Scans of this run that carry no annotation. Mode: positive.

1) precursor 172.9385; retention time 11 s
154.9647 8
154.9877 5
155.9729 8
158.0027 100
158.9610 86

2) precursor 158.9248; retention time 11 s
158.0016 100
158.0545 1
158.0670 1
158.0958 74
158.1175 1
158.1506 5
158.9598 44
159.0078 1
159.0898 5
159.1015 12
159.1158 3
159.1755 2

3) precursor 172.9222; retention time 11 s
154.9647 17
154.9979 4
155.9708 7
155.9808 14
156.9646 9
158.0020 95
158.9604 100
159.0089 4

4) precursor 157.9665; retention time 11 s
156.9648 2
157.0426 24
157.0673 1
157.0827 1
157.0926 3
157.1032 1
157.1092 2
157.1203 1
157.9636 2
158.0025 100
158.0369 1
158.0469 2
158.0945 76
158.1553 1

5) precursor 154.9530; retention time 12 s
152.1804 100

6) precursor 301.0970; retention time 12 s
167.0180 17
172.8653 17
174.8754 9
215.8664 16
217.8622 100
256.8918 9
258.8899 26
258.9050 11
261.8686 27
262.8527 9
262.8660 22
263.8537 14
263.8666 29
283.0516 11

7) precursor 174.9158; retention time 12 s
156.9133 5
158.0023 84
158.9607 100

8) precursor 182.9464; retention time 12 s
156.9136 43
163.9937 54
165.0473 100
165.9191 84
165.9796 78
166.0552 43
166.9547 35
166.9647 34
167.0106 80
167.0184 78
168.0156 37

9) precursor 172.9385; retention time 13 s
154.9616 4
154.9704 5
154.9828 5
158.0016 100
158.9606 52
159.0066 4

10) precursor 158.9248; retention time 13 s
157.9535 2
158.0020 100
158.0545 2
158.0910 34
158.0977 96
158.1187 2
158.1553 3
158.9629 52
159.0009 2
159.0097 6
159.0801 4
159.0959 7
159.1108 4
159.1214 3

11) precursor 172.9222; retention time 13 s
154.9619 5
154.9690 9
155.9745 5
156.9668 7
158.0019 100
158.9598 58

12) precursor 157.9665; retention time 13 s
156.9568 2
156.9691 1
157.0435 12
157.0519 10
157.0840 9
157.1101 2
157.1231 2
158.0014 98
158.0424 5
158.0738 2
158.0948 100
158.1467 1
158.1532 1
158.1656 2

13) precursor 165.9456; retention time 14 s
150.9527 11
150.9862 30
151.0249 24
151.0327 97
151.9359 11
151.9680 14
151.9826 25
152.0311 21
152.0386 31
153.9784 31
155.9619 21
155.9718 100

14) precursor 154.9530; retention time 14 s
153.9365 9
153.9552 11
153.9650 16
153.9974 55
154.0850 8
154.9681 8
154.9908 100
155.0331 10
155.0623 7
155.0906 16

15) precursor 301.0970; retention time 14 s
171.8736 12
172.8687 24
173.8755 18
215.8677 12
217.8596 100
218.8721 10
219.8622 10
244.9376 10
258.8764 17
258.8885 21
262.8564 36
263.8569 18
263.8686 24
282.0655 11

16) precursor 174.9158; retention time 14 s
155.9761 9
156.9210 4
156.9710 5
158.0017 78
158.9610 100
159.0062 5
159.9628 6

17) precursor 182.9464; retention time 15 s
153.9622 34
158.9592 27
163.9793 24
165.0504 31
166.9562 74
166.9882 24
167.0062 28
167.0174 100
168.9865 40

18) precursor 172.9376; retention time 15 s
154.9592 8
154.9676 10
154.9831 16
155.9763 5
156.9247 7
156.9636 6
156.9741 9
157.9983 91
158.0060 100
158.9597 99
159.0055 4
159.0819 6

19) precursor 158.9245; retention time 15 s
157.0943 100

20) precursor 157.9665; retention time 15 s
151.0357 92
154.1853 100

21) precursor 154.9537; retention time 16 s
153.9530 6
153.9612 15
153.9936 35
154.0083 20
154.1256 7
154.9696 17
154.9862 100
154.9961 16
155.0574 9
155.0719 13
155.0863 10
155.0960 19
155.1472 6
155.1557 7

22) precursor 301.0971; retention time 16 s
161.8654 10
172.8609 21
195.8990 8
215.8517 10
217.8599 100
226.8636 9
235.8765 9
243.8930 8
258.8827 30
262.8492 10
262.8648 35
263.8619 34
263.8730 27
283.0504 11

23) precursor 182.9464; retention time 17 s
158.9587 59
160.9728 49
165.0540 82
165.9229 43
165.9791 50
166.0344 51
166.9573 66
167.0066 100
167.0179 38
167.0309 59
168.0471 51
174.9025 42
178.9856 43
178.9925 53

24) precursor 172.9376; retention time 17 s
154.9672 5
154.9918 4
156.9636 9
158.0018 100
158.9604 64

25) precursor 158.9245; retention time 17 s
155.0386 100

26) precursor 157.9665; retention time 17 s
156.9677 2
157.0464 22
157.0926 2
157.1024 1
158.0023 100
158.0464 2
158.0544 1
158.0945 71
158.1184 1
158.1538 2

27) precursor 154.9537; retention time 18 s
153.9930 22
154.0009 67
154.9647 52
154.9875 100
154.9985 38
155.0414 20
155.0895 40
155.1489 10

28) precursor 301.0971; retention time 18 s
172.8568 44
174.8757 20
215.8604 13
217.8594 100
218.8680 21
258.8868 24
260.8580 10
260.9485 16
262.8566 47
263.8588 21
263.8710 20
268.8935 12
282.0514 10
283.0473 14

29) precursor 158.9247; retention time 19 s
157.0844 100

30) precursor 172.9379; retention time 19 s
154.9671 8
155.9700 8
156.9667 5
158.0007 100
158.0082 27
158.9541 22
158.9621 36

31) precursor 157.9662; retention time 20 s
156.9580 1
156.9673 1
157.0463 24
157.0775 4
157.0971 1
157.1088 3
157.1366 1
157.9661 2
158.0022 97
158.0481 1
158.0962 100
158.1542 3

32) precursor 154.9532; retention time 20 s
153.0628 100

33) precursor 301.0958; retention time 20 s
172.8637 36
215.8610 18
217.8542 100
218.8764 22
224.7714 21
230.8676 28
244.8674 20
256.8946 19
258.8871 60
262.8575 49
263.8602 29
263.8720 46
283.0432 19
286.1697 17

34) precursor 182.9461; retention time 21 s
153.9663 16
165.0629 14
165.9863 15
165.9974 14
166.9559 29
166.9744 29
167.0111 100
167.9597 23
168.0217 31
168.0481 14
168.9778 13
172.1395 13
179.9811 21
181.0846 12

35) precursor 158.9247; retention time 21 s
158.0015 100
158.0304 3
158.0475 5
158.0571 3
158.0954 77
158.1573 8
158.9591 34
159.0066 5
159.0780 3
159.0903 9
159.1022 14
159.1178 12
159.1514 2

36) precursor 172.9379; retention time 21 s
154.9604 5
154.9682 8
155.9708 6
156.9187 5
156.9660 7
158.0021 100
158.9611 66
159.0059 8

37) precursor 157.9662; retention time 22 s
156.9631 1
156.9858 2
157.0468 15
157.0930 1
157.0991 2
157.1115 3
158.0026 100
158.0347 1
158.0532 1
158.0704 1
158.0961 97
158.1469 3
158.1561 9

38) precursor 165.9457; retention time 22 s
149.9864 12
150.9703 6
151.0222 6
151.0320 43
151.0401 31
151.9485 11
151.9705 6
152.0422 13
153.9754 9
155.9757 100
156.9981 6

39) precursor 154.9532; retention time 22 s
153.9576 8
153.9975 25
154.0105 6
154.0664 4
154.9571 5
154.9891 100
155.0655 8
155.0759 4
155.0881 21
155.1156 15

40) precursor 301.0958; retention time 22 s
172.8573 19
172.8657 34
173.8721 24
174.8784 20
202.8877 15
215.8640 15
217.8602 100
217.8727 30
218.8629 10
219.9599 18
258.8899 58
262.8573 42
263.8624 67
282.0525 12

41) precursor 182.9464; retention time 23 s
153.1895 60
155.9292 48
159.9738 60
165.0398 90
165.9786 50
166.9977 57
167.0141 100
167.9759 48
178.9878 55
182.9472 86

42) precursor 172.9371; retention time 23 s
154.9654 9
154.9707 4
154.9906 7
155.9666 7
155.9748 5
156.9675 9
158.0017 90
158.9606 100

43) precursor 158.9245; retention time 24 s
158.0008 60
158.0088 18
158.0952 100
158.1161 3
158.1490 3
158.1600 4
158.9627 18
158.9977 6
159.0466 2
159.0600 2
159.0978 24
159.1153 13

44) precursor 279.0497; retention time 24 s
184.0294 5
198.9392 100
199.9411 11
200.9369 7
218.9128 4

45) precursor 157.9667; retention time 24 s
152.0721 100

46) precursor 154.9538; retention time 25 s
153.9674 10
153.9930 39
154.0040 36
154.0108 15
154.0605 10
154.9082 8
154.9699 9
154.9805 13
154.9914 100
154.9973 30
155.0680 17
155.0811 12
155.0919 29
155.1325 9

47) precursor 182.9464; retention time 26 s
167.0118 100
168.0187 5
168.0448 10

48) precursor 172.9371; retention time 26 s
154.9693 10
155.9733 10
156.0137 6
158.0020 100
158.9598 55
159.0032 5

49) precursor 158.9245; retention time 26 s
158.0022 100
158.0517 4
158.0958 62
158.1552 3
158.9604 46
158.9983 5
159.0069 6
159.0148 2
159.0397 1
159.0817 2
159.0988 7
159.1113 6

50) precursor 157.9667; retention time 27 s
154.9673 100

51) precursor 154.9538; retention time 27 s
153.9939 24
154.0008 38
154.0782 18
154.9895 100
155.1932 8

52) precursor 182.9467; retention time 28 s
153.0175 44
153.0271 46
153.9556 33
154.9765 44
160.0773 60
165.0604 100
166.0589 35
167.0140 49
168.0104 33

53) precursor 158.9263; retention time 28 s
155.1099 100

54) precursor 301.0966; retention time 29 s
152.8974 12
172.8616 13
215.8693 16
217.8507 29
217.8593 100
218.8685 31
220.8682 22
222.8556 19
243.8726 18
258.8876 16
262.8549 32
262.8657 15
263.8568 13
263.8705 17

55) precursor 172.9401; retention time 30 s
154.9676 13
156.9245 7
156.9628 8
158.0012 100
158.9608 65

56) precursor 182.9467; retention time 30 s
161.9658 32
163.9772 32
165.9640 50
166.0837 33
166.9528 50
167.0120 100
168.0490 86
173.1119 46
175.0487 32
178.9841 55
178.9916 41
182.9497 37

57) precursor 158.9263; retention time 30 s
150.0209 90
150.9295 83
151.0407 66
155.0091 100

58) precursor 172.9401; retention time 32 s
154.9650 20
154.9839 8
155.9484 5
155.9673 6
155.9775 5
156.9163 6
156.9689 7
158.0024 100
158.9608 64

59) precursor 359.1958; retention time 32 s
215.9170 63
248.8667 48
251.8624 75
254.8371 48
272.8626 55
276.8896 67
299.3533 90
300.8827 100
302.8710 50
318.9801 67
321.0579 52
321.7961 50
341.0200 77
343.0233 87

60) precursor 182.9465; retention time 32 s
151.9647 18
165.9209 28
166.0366 30
166.0524 41
166.9551 31
167.0114 100
167.9742 35
167.9837 56
168.9820 33
169.0062 74
169.0631 41
169.0729 23
173.7915 55
178.9925 45

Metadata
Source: Zostera marina
Sample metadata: method: UPLC-QTOF DDA MS/MS, 1 uL injection; material: leaf; extract: surface-free whole leaf, methanol ASE
Dataset: Zostera 171106 CDWpeak 150-1200mz
